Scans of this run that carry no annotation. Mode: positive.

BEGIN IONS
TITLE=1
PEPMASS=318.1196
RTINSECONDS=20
182.080 18
166.059 4
165.055 22
147.043 6
138.049 6
137.080 4
137.046 100
136.076 39
123.044 14
119.048 8
END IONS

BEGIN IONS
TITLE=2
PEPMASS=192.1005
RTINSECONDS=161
192.101 100
151.094 9
150.091 42
149.083 26
135.044 7
134.059 14
109.084 5
108.081 17
107.075 6
107.046 8
END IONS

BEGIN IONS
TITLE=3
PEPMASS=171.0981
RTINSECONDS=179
169.076 100
168.069 9
142.068 5
115.055 24
END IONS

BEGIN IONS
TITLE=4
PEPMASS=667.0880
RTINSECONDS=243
665.306 9
664.305 8
646.302 6
623.038 11
622.030 100
558.019 5
539.996 4
185.077 7
184.073 42
104.108 10
END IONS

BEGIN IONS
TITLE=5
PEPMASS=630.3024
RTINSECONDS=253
630.304 34
628.292 3
614.293 5
613.294 4
612.297 6
447.238 3
429.211 3
258.107 6
185.077 11
184.074 100
184.036 3
124.999 4
104.108 16
86.095 4
END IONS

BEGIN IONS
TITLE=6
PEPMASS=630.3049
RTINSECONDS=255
630.304 28
614.306 10
612.297 8
429.226 4
411.222 4
258.114 7
239.111 3
185.076 5
184.074 100
104.108 15
END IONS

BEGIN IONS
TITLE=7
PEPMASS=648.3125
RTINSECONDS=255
648.313 33
646.300 7
645.292 4
632.312 4
630.303 7
628.292 4
258.112 4
185.073 7
184.072 100
104.110 14
END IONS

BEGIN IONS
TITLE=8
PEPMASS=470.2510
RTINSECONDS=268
470.250 21
281.127 6
185.075 6
184.074 100
124.998 6
104.109 13
END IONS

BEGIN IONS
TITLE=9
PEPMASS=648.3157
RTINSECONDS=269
648.311 18
646.297 7
632.345 4
631.313 6
630.293 6
628.287 4
612.289 6
594.277 4
258.112 7
185.076 5
184.073 100
184.039 4
175.111 4
104.109 25
86.098 3
END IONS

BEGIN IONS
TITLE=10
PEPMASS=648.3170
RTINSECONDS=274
648.316 27
646.305 8
632.323 4
630.307 4
628.291 4
605.288 5
604.285 5
593.212 9
256.097 6
240.107 4
185.078 10
184.074 100
173.024 4
104.108 31
86.097 5
END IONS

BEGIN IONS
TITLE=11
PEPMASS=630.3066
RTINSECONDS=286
630.304 26
613.294 4
612.291 10
586.279 6
185.075 4
184.073 100
125.001 3
104.107 24
86.098 4
END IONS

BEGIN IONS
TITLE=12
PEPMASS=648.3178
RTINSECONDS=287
648.318 19
630.300 6
614.306 7
593.208 5
572.257 6
258.108 6
185.076 18
184.073 100
104.108 45
END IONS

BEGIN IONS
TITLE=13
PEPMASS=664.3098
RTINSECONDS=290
664.309 9
646.301 5
623.026 5
622.029 64
584.266 7
546.249 10
368.141 7
342.135 10
256.095 8
185.077 5
184.073 100
104.107 19
END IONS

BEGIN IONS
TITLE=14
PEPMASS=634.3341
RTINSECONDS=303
634.341 7
632.320 15
614.315 6
579.250 4
570.320 5
466.181 3
415.244 4
408.184 3
299.113 7
185.074 9
184.073 100
173.021 6
104.108 18
END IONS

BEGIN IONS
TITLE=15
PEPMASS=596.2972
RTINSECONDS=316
596.300 22
580.308 5
560.339 8
504.258 7
413.229 5
392.187 5
185.077 6
184.074 100
184.038 7
125.002 5
104.107 40
END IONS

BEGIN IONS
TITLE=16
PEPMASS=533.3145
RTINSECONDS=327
480.282 6
479.280 5
473.232 5
418.344 9
417.336 22
400.331 36
399.327 100
382.321 5
381.316 12
255.207 7
253.200 8
227.179 5
213.164 9
184.075 10
161.130 8
145.101 7
140.068 14
END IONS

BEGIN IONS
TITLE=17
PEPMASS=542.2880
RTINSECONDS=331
542.292 19
524.340 4
524.277 4
185.077 6
184.074 100
125.001 6
104.108 25
86.096 3
END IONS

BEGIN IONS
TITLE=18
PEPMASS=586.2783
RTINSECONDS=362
567.329 9
566.324 24
185.077 6
184.073 100
125.001 5
104.108 14
END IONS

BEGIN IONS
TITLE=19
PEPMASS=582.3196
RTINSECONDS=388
582.320 28
564.308 3
185.076 7
184.074 100
124.999 6
104.108 27
86.097 5
END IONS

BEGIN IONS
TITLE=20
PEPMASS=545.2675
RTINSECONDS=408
522.202 17
521.200 47
506.238 12
505.234 78
504.190 29
503.188 100
487.225 9
483.250 5
447.158 3
425.268 6
407.257 4
385.276 17
385.210 4
368.200 7
367.195 37
228.979 6
195.004 7
184.074 45
172.954 3
120.966 4
104.108 8
END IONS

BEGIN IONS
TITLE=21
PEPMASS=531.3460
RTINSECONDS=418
476.281 12
475.279 100
475.201 4
474.195 3
471.237 4
467.212 12
449.197 16
431.253 11
184.074 10
146.981 5
104.107 23
86.098 4
END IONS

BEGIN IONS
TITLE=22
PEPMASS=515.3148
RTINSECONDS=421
515.314 9
486.278 3
485.775 5
479.335 6
478.330 14
478.263 3
460.254 16
459.250 100
314.276 4
313.275 27
184.074 7
146.982 15
104.108 50
86.098 6
END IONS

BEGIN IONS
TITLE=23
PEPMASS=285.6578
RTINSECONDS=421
258.044 10
254.996 6
246.994 7
228.979 24
226.017 6
216.978 23
198.969 17
192.962 5
190.964 19
184.074 100
180.955 17
172.955 14
167.025 7
162.948 7
154.946 16
149.013 18
139.032 7
136.932 19
131.002 25
125.001 12
118.920 6
112.991 17
104.107 43
86.099 10
END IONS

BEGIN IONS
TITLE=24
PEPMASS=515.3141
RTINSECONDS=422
515.312 6
512.370 4
485.778 4
479.325 4
478.330 17
475.213 5
467.214 4
460.253 11
459.249 100
457.274 5
415.224 4
327.291 7
314.278 5
313.275 34
240.098 4
184.074 19
146.982 18
109.102 4
105.110 4
104.108 60
86.096 3
END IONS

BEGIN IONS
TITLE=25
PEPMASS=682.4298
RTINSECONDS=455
682.432 3
646.410 6
622.034 5
185.079 6
184.074 100
END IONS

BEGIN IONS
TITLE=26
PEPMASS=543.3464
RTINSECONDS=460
543.350 6
506.372 9
506.276 3
488.288 15
487.281 100
477.229 4
447.295 3
443.261 6
342.306 6
341.308 29
247.209 4
240.100 5
198.969 4
184.075 9
146.982 14
104.108 44
86.096 4
END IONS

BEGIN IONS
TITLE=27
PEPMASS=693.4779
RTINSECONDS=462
693.478 100
511.354 1
185.075 2
184.074 15
133.087 1
END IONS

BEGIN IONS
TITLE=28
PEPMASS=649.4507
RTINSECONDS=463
649.452 100
647.408 2
646.408 3
185.075 2
184.074 34
86.099 1
END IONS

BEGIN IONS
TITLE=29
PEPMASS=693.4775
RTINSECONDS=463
693.479 100
495.250 1
341.310 3
185.077 2
184.074 12
104.108 2
END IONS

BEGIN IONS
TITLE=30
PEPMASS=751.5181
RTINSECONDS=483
751.521 100
748.569 1
291.231 2
185.079 1
184.072 27
END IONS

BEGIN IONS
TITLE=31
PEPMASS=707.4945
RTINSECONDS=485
707.495 100
368.289 2
367.282 12
184.075 23
133.088 1
END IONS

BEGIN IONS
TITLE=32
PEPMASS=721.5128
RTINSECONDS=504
721.508 100
579.524 1
578.524 9
577.523 18
339.287 1
265.251 1
240.240 1
185.079 2
184.073 31
109.103 1
END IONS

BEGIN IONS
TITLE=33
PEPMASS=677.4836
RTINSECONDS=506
677.485 100
367.201 1
184.073 17
END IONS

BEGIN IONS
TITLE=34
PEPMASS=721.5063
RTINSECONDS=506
721.511 57
718.414 4
579.515 3
578.529 28
577.520 58
373.216 12
369.297 10
339.288 4
308.293 5
265.253 5
239.236 10
185.078 5
184.074 100
173.021 4
109.102 4
END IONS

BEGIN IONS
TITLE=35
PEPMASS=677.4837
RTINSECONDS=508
677.484 51
185.075 5
184.074 100
END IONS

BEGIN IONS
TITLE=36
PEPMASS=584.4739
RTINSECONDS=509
584.468 12
558.027 11
372.234 15
371.230 79
327.203 13
221.138 13
184.074 33
177.113 53
133.086 100
89.060 43
END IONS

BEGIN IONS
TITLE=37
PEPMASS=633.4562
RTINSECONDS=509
633.456 100
274.101 6
265.276 5
264.271 13
184.075 15
END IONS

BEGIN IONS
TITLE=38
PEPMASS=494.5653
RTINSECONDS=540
494.568 100
492.548 14
242.281 3
184.074 7
END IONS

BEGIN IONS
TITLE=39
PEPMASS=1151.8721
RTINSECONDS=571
784.577 9
783.577 33
782.571 73
762.597 7
761.592 24
760.589 49
724.500 7
723.498 12
600.510 4
599.504 10
577.526 3
185.078 6
184.074 100
146.982 8
END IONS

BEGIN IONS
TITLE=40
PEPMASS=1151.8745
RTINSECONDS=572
784.580 7
783.574 27
782.572 59
762.596 5
761.593 22
760.588 46
724.500 8
723.497 14
600.512 3
599.504 8
577.526 4
185.077 5
184.074 100
146.982 9
END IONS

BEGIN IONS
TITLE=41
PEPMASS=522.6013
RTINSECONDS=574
522.601 100
520.584 11
478.329 3
339.223 3
270.319 3
184.075 6
END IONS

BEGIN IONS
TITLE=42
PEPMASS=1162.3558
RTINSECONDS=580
784.574 15
783.574 44
782.571 100
760.591 4
724.498 12
723.495 26
600.502 4
599.502 11
577.523 8
504.349 5
478.335 4
184.073 12
146.982 13
END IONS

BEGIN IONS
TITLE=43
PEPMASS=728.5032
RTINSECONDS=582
728.502 41
591.534 4
339.289 5
184.074 100
125.002 4
END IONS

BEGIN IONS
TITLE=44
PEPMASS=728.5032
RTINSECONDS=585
728.499 52
339.291 4
185.076 4
184.074 100
END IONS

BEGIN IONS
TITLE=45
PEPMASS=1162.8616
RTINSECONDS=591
784.578 14
783.572 46
782.569 100
760.589 6
724.501 12
723.495 24
600.507 6
599.502 13
577.521 7
504.344 4
478.332 4
184.073 12
146.980 13
86.097 3
END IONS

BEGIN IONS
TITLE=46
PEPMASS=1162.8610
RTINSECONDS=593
784.577 11
783.571 43
782.570 100
760.584 4
725.502 3
724.500 10
723.497 23
600.504 4
599.508 10
578.529 4
577.518 6
504.346 4
478.332 5
184.074 7
146.983 10
END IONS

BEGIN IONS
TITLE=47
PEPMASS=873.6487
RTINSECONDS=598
761.592 18
760.586 36
185.077 5
184.074 100
END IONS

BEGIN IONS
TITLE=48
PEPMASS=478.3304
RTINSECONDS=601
478.331 100
419.264 33
END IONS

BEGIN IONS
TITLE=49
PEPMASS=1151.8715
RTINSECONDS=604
784.577 9
783.576 31
782.570 68
762.595 8
761.593 25
760.587 52
724.497 7
723.497 17
599.502 8
185.078 6
184.074 100
146.983 10
END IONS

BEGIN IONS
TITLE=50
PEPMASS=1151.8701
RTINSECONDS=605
784.578 6
783.573 31
782.571 60
762.594 5
761.592 21
760.588 49
724.502 7
723.495 15
600.508 3
599.505 8
577.522 4
185.078 6
184.073 100
146.982 10
END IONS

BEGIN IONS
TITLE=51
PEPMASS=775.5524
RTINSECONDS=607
761.583 4
760.580 7
724.496 5
723.502 4
600.509 4
599.505 5
577.520 4
196.074 10
185.076 7
184.074 100
146.982 11
117.091 3
END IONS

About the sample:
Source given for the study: food metagenome
Acquired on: maXis
Preparation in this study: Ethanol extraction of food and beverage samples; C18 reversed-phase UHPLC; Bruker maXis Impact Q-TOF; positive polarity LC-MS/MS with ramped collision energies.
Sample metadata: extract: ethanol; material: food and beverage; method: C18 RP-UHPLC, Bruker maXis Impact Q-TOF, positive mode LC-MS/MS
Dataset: Global Foodomics dataset 3500
Keywords: food
Repository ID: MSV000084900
